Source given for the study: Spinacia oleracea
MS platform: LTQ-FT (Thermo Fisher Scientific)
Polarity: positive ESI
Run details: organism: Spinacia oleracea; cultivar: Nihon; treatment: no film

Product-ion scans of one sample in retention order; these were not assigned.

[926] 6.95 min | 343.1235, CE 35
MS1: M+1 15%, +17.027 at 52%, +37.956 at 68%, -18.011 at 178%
163.082   299, 164.113   48, 175.083   210, 180.229   71, 247.291   57, 271.043   149, 271.811   85, 275.094   49, 290.094   408, 294.126   83, 307.142   47, 307.910   55, 311.074   50, 315.183   55, 324.244   82, 324.975   999, 325.946   317, 327.951   88

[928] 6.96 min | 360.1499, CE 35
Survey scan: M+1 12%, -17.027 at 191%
127.171   68, 145.006   69, 162.972   104, 180.112   49, 198.067   58, 259.132   24, 276.345   24, 277.010   23, 288.784   185, 306.200   50, 307.036   80, 323.796   89, 324.780   999, 342.140   218, 342.941   508, 344.105   296, 345.031   71, 346.065   85

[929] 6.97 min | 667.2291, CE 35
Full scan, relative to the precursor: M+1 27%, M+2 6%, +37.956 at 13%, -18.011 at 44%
325.054   327, 438.136   191, 487.142   999, 488.302   213, 505.093   652, 598.341   397, 608.550   256, 638.290   234, 648.540   745

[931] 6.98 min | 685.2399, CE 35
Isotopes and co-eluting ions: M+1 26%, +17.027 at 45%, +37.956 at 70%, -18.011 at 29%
341.730   999, 429.148   351, 556.100   722

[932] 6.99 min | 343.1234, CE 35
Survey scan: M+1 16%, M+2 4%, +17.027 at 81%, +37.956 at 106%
147.187   38, 156.177   108, 157.190   54, 163.063   81, 175.111   116, 180.144   57, 272.203   62, 275.151   250, 281.287   57, 286.981   40, 289.180   205, 290.251   118, 298.937   43, 307.131   65, 314.871   43, 324.824   999, 325.976   106, 334.841   59

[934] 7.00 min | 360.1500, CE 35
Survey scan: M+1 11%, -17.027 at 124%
127.157   92, 145.110   77, 162.964   124, 180.167   102, 198.160   85, 258.763   57, 276.823   69, 288.081   41, 289.004   179, 305.857   30, 306.783   115, 324.250   359, 324.953   999, 328.066   41, 342.676   907, 344.004   255, 345.076   86, 346.134   104

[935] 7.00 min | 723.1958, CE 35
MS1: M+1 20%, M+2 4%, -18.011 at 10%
561.084   999

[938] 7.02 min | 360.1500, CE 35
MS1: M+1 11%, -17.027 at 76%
127.132   73, 145.040   80, 162.933   108, 180.105   53, 198.188   63, 258.821   76, 275.986   24, 276.755   46, 288.047   34, 288.874   175, 324.051   203, 324.880   999, 328.154   37, 342.135   140, 342.873   633, 344.057   136, 345.077   82, 346.087   83

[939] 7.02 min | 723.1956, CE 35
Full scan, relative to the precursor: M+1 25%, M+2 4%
311.667   342, 659.329   999

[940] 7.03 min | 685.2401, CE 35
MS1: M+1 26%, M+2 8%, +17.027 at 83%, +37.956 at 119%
195.400   684, 341.226   999, 429.985   370, 523.397   632

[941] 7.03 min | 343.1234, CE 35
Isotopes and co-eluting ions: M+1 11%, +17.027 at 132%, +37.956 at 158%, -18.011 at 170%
156.078   66, 162.888   90, 164.096   80, 211.264   26, 254.123   89, 260.179   30, 261.128   33, 265.155   35, 275.163   193, 288.084   30, 296.808   112, 307.104   79, 311.124   42, 315.005   108, 319.857   39, 324.887   999, 325.905   240, 328.177   39

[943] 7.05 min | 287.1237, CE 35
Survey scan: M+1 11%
168.122   131, 186.095   999, 197.096   156, 223.240   23, 241.180   68, 269.206   53

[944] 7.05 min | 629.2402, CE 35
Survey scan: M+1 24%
287.110   999, 367.502   452, 383.514   220, 430.089   325, 448.650   341, 453.017   275

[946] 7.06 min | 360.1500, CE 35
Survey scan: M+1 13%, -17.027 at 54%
127.111   105, 145.064   72, 162.976   123, 180.094   73, 181.064   19, 198.152   47, 258.888   82, 277.216   22, 288.782   200, 306.911   143, 323.919   109, 324.718   999, 328.228   27, 342.210   139, 342.895   535, 344.065   205, 345.054   77, 346.050   77

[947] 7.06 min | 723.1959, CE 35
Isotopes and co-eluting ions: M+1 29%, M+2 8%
336.400   325, 542.921   999, 616.483   549, 680.412   300

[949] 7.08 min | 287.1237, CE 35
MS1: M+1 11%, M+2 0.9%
124.167   12, 150.132   13, 168.129   131, 169.147   50, 186.055   999, 197.084   165, 223.098   29, 241.223   67, 269.052   54

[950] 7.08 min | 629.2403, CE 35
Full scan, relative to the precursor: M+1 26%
185.880   274, 268.151   353, 323.981   432, 382.994   608, 385.301   218, 404.093   477, 413.325   648, 611.491   999

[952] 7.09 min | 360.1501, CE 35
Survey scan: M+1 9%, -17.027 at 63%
127.062   101, 145.071   81, 163.051   119, 180.000   89, 198.083   67, 227.997   30, 246.123   28, 258.827   67, 276.788   71, 288.717   259, 306.668   178, 324.106   310, 324.945   999, 327.952   43, 331.097   25, 344.027   305, 345.080   126, 346.072   133

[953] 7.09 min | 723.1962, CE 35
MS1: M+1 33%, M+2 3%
366.132   190, 441.132   254, 561.303   669, 672.686   999, 680.114   897

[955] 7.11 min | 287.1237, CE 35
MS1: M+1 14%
168.144   131, 169.216   52, 186.082   999, 197.081   160, 223.174   31, 241.178   75, 269.170   58

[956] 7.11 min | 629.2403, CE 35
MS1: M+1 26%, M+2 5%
271.127   164, 286.996   451, 413.382   378, 419.445   230, 439.095   395, 448.746   479, 610.404   999, 611.325   465

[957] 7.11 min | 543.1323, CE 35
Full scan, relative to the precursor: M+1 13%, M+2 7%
219.075   11, 363.010   525, 381.067   999

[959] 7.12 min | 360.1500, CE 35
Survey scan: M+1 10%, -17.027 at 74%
145.041   81, 163.095   94, 180.088   64, 197.997   61, 227.107   73, 245.174   53, 246.206   70, 258.892   45, 276.935   51, 288.980   325, 306.782   159, 324.296   405, 324.995   999, 328.111   43, 342.657   874, 343.975   335, 345.028   118, 346.024   175

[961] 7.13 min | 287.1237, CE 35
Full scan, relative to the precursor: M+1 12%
150.122   15, 168.094   128, 169.117   55, 186.079   999, 197.172   170, 223.070   28, 241.187   65, 269.165   62

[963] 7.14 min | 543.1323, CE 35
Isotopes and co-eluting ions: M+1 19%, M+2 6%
363.028   477, 381.127   999

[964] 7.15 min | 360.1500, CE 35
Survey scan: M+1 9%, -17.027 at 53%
127.093   110, 145.126   71, 163.123   113, 180.100   68, 198.156   54, 228.139   83, 246.185   88, 288.800   270, 306.932   129, 324.224   278, 324.998   999, 328.215   64, 341.405   90, 342.094   47, 342.736   765, 344.050   253, 345.072   103, 346.116   71

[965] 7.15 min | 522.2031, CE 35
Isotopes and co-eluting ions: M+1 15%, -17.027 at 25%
207.138   220, 318.846   241, 342.989   852, 346.338   445, 377.914   699, 475.178   668, 485.889   999, 486.802   184

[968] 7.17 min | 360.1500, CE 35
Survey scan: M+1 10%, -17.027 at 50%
145.077   76, 163.052   116, 180.189   38, 198.096   76, 227.067   64, 228.106   41, 246.197   41, 276.830   62, 288.936   165, 306.787   148, 324.093   176, 324.807   999, 331.036   34, 342.113   178, 342.819   559, 344.135   269, 345.077   83, 346.129   141

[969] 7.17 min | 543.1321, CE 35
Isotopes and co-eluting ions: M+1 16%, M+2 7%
363.049   437, 381.100   999

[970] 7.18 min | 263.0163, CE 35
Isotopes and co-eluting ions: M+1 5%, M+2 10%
118.142   23, 130.083   203, 145.094   67, 154.045   11, 155.116   15, 172.095   59, 185.159   18, 187.233   19, 199.199   61, 203.055   35, 216.080   27, 217.181   572, 227.109   215, 228.133   191, 230.259   23, 244.277   56, 245.130   999, 246.056   24

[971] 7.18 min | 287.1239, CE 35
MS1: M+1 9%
150.173   11, 155.072   17, 168.113   135, 169.191   45, 186.075   999, 197.089   166, 223.245   31, 241.116   65, 269.069   65, 270.062   12

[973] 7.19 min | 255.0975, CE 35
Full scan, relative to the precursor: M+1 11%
123.089   999

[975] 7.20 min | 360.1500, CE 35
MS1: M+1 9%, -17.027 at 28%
127.150   60, 144.901   52, 163.003   138, 222.168   49, 226.075   53, 227.027   75, 244.221   112, 259.049   66, 289.055   113, 306.803   114, 323.928   101, 324.782   999, 341.206   98, 342.126   215, 342.813   658, 344.002   346, 345.081   123, 346.103   270

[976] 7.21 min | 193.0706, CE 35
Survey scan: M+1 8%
73.079   23, 97.087   38, 119.021   10, 125.100   31, 133.113   10, 146.955   999, 151.090   36, 152.126   12, 156.885   52, 165.101   139, 165.888   25, 170.122   37, 175.096   250, 176.165   48, 178.006   45

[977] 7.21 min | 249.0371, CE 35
115.017   635, 116.989   98, 148.159   510, 159.124   153, 173.129   824, 199.770   100, 201.847   118, 203.202   170, 212.150   606, 213.155   116, 214.142   129, 219.122   588, 226.254   109, 230.102   705, 231.031   999, 231.854   891, 240.120   648, 242.862   113

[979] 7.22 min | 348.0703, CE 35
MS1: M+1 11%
136.133   999, 216.223   15, 330.140   12

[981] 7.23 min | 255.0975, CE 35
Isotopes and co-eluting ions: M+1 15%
123.165   999, 208.091   24, 209.118   43, 237.133   13

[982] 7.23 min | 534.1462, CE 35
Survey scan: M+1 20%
161.844   25, 178.146   27, 196.096   999, 202.114   20, 208.079   40, 220.106   28, 238.128   180, 262.139   21, 274.182   21, 286.100   19, 292.205   106, 304.169   58, 322.099   33, 340.138   44, 358.073   785, 371.977   26, 414.149   193, 516.047   46

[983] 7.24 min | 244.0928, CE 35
112.108   999, 199.200   10, 201.997   10, 226.131   51, 227.062   18, 234.789   598, 235.807   29

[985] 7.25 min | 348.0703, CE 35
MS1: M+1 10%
136.111   999

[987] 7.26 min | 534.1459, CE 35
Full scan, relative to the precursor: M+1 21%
174.050   25, 178.037   24, 192.192   32, 196.084   999, 208.257   27, 220.120   102, 232.213   17, 238.135   159, 274.058   25, 286.098   25, 292.180   85, 304.123   79, 322.137   47, 340.091   49, 358.059   842, 372.094   23, 414.104   204, 516.116   115

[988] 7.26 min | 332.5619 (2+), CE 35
106.149   15, 123.100   999, 136.090   77, 152.043   78, 168.142   18, 170.125   111, 232.100   38, 260.949   18, 286.087   17, 287.080   17, 305.272   21, 314.127   56, 317.260   22, 318.230   23, 323.491   23, 428.159   25, 524.034   473, 541.909   910

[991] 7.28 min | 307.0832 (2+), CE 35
130.094   829, 231.084   20, 242.577   274, 243.205   27, 260.775   24, 269.658   323, 275.635   471, 289.097   29, 290.092   23, 298.551   841, 299.258   47, 355.031   999, 356.062   36, 381.122   50, 409.050   113, 484.113   534, 485.226   46, 538.061   163

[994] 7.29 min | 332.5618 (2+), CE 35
123.115   999, 123.992   18, 136.163   110, 152.245   44, 168.087   18, 170.160   75, 185.282   15, 201.293   22, 232.169   67, 261.062   25, 305.177   31, 314.107   206, 315.152   26, 317.484   21, 318.209   53, 428.108   36, 524.009   543, 542.009   859

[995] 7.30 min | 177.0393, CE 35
95.127   55, 129.085   71, 141.070   999, 158.933   43

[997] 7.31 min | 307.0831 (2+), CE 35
130.062   943, 179.132   24, 231.060   33, 242.588   301, 243.188   52, 260.491   24, 269.609   387, 275.552   584, 276.179   27, 298.537   894, 299.205   38, 355.055   999, 356.084   36, 381.064   60, 409.048   124, 484.022   602, 485.077   28, 538.132   150

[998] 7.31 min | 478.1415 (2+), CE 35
187.320   43, 269.531   24, 272.232   26, 303.286   59, 304.485   32, 307.115   558, 319.105   42, 324.822   57, 346.171   84, 347.126   106, 355.329   45, 377.278   79, 379.387   29, 389.165   29, 442.312   26, 459.348   88, 460.118   572, 613.085   999

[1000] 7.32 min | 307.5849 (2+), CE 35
130.094   910, 131.202   33, 231.007   37, 242.580   224, 243.263   83, 244.093   68, 260.601   34, 269.684   391, 275.655   510, 298.636   999, 355.069   918, 356.104   112, 381.047   54, 409.056   104, 466.220   36, 484.062   492, 485.155   78, 538.125   113

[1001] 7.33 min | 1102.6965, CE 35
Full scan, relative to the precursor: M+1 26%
339.004   66, 391.309   60, 485.257   157, 486.278   156, 504.226   88, 607.351   104, 608.336   105, 647.215   204, 648.363   312, 665.259   871, 666.363   999, 892.283   68, 893.250   92, 971.302   67, 989.489   72, 1044.153   399, 1083.532   65, 1084.582   336

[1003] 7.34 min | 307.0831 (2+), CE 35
130.132   974, 179.109   23, 231.189   31, 242.750   348, 260.824   31, 269.594   379, 275.599   524, 289.076   31, 298.551   999, 299.199   46, 355.112   992, 356.185   36, 380.974   75, 409.119   138, 466.129   27, 484.076   516, 485.245   21, 538.068   136

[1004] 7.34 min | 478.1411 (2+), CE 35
187.099   41, 211.110   26, 289.085   23, 293.156   32, 307.137   672, 324.749   77, 342.457   23, 345.127   24, 345.994   101, 347.232   58, 355.147   40, 358.036   30, 377.255   39, 450.295   21, 459.245   73, 460.079   227, 484.084   25, 613.070   999

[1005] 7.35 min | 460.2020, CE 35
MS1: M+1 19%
144.948   146, 163.084   175, 245.082   190, 258.867   171, 270.753   102, 276.771   88, 280.148   597, 288.968   389, 297.851   999, 307.149   267, 324.287   166, 324.975   408, 328.102   54, 331.086   66, 342.913   118, 406.442   42, 442.155   164, 443.449   49

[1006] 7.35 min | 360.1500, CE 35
145.110   66, 162.948   62, 180.163   50, 198.222   52, 223.170   62, 259.075   70, 270.106   233, 272.097   56, 294.245   55, 306.949   86, 324.708   999, 328.079   105, 331.117   59, 341.290   67, 342.665   739, 344.082   270, 345.031   87, 346.120   333

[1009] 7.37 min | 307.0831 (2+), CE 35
130.101   891, 179.105   33, 231.025   31, 242.730   283, 260.697   26, 269.560   329, 275.642   542, 288.983   29, 290.039   23, 298.586   884, 299.199   36, 355.079   999, 356.141   31, 381.091   43, 409.131   141, 466.297   24, 484.081   463, 538.162   115

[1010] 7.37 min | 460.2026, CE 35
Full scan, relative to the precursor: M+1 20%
145.093   203, 162.903   277, 245.246   183, 258.305   80, 270.989   96, 276.705   45, 278.745   61, 280.025   869, 288.811   445, 297.239   78, 297.936   999, 307.225   85, 324.068   115, 324.936   570, 342.822   48, 395.302   78, 407.049   45, 442.147   206

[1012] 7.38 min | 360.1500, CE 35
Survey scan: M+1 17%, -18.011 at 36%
127.160   68, 145.124   57, 163.170   98, 180.066   66, 198.157   147, 223.157   51, 259.117   55, 270.030   287, 288.825   168, 294.143   129, 306.918   145, 324.742   999, 328.115   61, 342.160   157, 342.830   669, 344.077   336, 345.007   147, 346.149   228

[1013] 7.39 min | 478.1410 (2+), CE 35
241.412   16, 242.747   31, 246.056   16, 274.154   15, 307.034   999, 324.909   24, 346.212   141, 347.273   28, 354.927   32, 375.526   16, 377.209   21, 378.265   34, 389.281   16, 407.504   15, 459.585   92, 460.277   64, 484.078   47, 613.123   971

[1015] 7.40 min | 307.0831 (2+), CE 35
130.131   901, 179.059   24, 231.120   24, 242.563   257, 243.289   54, 260.933   28, 269.635   384, 275.536   477, 276.183   32, 298.515   799, 299.194   46, 355.131   999, 356.149   41, 380.947   69, 409.121   126, 466.071   23, 484.043   547, 538.133   129

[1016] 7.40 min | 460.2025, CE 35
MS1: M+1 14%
145.126   204, 162.867   143, 245.070   56, 249.095   28, 253.195   44, 258.811   110, 279.952   869, 288.357   72, 289.040   435, 297.216   275, 297.933   999, 307.221   117, 323.284   73, 324.787   682, 342.836   103, 389.188   32, 406.799   27, 442.227   68

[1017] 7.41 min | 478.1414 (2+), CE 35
145.216   21, 271.443   23, 288.604   32, 303.209   30, 307.102   823, 313.310   28, 316.319   21, 324.594   96, 345.970   111, 355.235   42, 377.146   26, 378.212   74, 389.092   25, 433.167   25, 442.196   23, 460.145   167, 484.143   34, 613.052   999
